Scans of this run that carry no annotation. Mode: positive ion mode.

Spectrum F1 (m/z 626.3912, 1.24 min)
(104.1078, 4)
(184.0737, 11)
(510.2816, 4)
(550.3249, 7)
(566.3134, 5)
(566.5333, 2)
(568.3383, 100)
(626.3929, 7)

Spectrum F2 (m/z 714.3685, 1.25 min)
(184.0727, 23)
(502.3312, 6)
(520.3378, 100)
(714.3703, 16)

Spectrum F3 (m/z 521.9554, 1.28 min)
(86.0983, 6)
(104.1080, 15)
(105.1109, 5)
(125.0007, 10)
(166.0648, 2)
(184.0728, 100)
(185.0770, 32)
(338.2794, 3)
(444.2595, 2)
(503.3330, 36)
(504.3445, 5)
(519.7269, 4)

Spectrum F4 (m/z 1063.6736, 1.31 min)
(184.0734, 2)
(502.3290, 1)
(520.3397, 12)
(526.3284, 1)
(544.3397, 13)
(623.4396, 1)
(647.4388, 1)
(1060.2880, 3)
(1063.6720, 100)

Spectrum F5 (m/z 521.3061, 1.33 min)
(86.0986, 5)
(104.1088, 23)
(105.1119, 6)
(125.0011, 9)
(166.0635, 3)
(184.0742, 100)
(185.0769, 29)
(258.1113, 2)
(338.2782, 4)
(444.2604, 2)
(503.3332, 40)
(519.6920, 5)

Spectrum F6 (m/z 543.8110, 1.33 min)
(104.1082, 9)
(125.0019, 8)
(163.0199, 2)
(184.0744, 100)
(258.1094, 9)
(294.9227, 2)
(361.0451, 5)
(463.2599, 4)
(483.2420, 13)
(484.2543, 46)
(502.3392, 8)
(526.3301, 83)

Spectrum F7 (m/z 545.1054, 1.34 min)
(86.0993, 6)
(104.1087, 20)
(105.1125, 2)
(125.0004, 11)
(166.0633, 6)
(184.0743, 100)
(185.0774, 11)
(258.1094, 3)
(526.3289, 31)
(527.3326, 21)

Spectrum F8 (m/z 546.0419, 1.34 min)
(86.1000, 5)
(87.1083, 2)
(104.1092, 27)
(105.1128, 8)
(125.0022, 10)
(166.0619, 2)
(181.0295, 3)
(184.0741, 100)
(185.0769, 28)
(186.0755, 4)
(527.3330, 52)
(528.3378, 11)
(543.6322, 11)

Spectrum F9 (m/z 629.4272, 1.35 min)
(71.0750, 1)
(86.0982, 19)
(104.1135, 2)
(198.0920, 1)
(467.1879, 1)
(513.2794, 2)
(558.3537, 12)
(571.3615, 5)
(629.4303, 100)

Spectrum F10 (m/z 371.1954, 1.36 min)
(57.0734, 5)
(83.0537, 4)
(95.0489, 2)
(105.0683, 1)
(116.9695, 3)
(141.0155, 1)
(152.9946, 1)
(159.0204, 22)
(195.0365, 6)
(215.0821, 10)
(329.0265, 2)
(355.0700, 6)
(371.1978, 100)

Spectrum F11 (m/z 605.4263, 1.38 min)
(71.0776, 2)
(86.0985, 19)
(104.1053, 2)
(139.0167, 1)
(184.0739, 3)
(186.0802, 1)
(198.0830, 1)
(217.0180, 1)
(313.2248, 1)
(529.3408, 2)
(534.3500, 3)
(534.3647, 5)
(546.3451, 2)
(546.9371, 1)
(547.3516, 17)
(547.3888, 2)
(575.3040, 1)
(575.3293, 1)
(603.5298, 1)
(605.4294, 100)

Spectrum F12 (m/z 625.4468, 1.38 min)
(104.1094, 16)
(105.1088, 4)
(106.1145, 1)
(184.0787, 2)
(185.0752, 1)
(195.0374, 6)
(203.0092, 1)
(237.0818, 1)
(462.2024, 1)
(462.2125, 3)
(483.2313, 2)
(484.2547, 9)
(492.1969, 1)
(521.2235, 2)
(543.3289, 32)
(565.3140, 12)
(607.4747, 2)
(625.4506, 100)

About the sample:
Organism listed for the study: Homo sapiens/Rattus norvegicus
Study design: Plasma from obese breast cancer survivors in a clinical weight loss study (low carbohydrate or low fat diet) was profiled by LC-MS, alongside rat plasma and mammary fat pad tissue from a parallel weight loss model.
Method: QTOF positive mode
Title: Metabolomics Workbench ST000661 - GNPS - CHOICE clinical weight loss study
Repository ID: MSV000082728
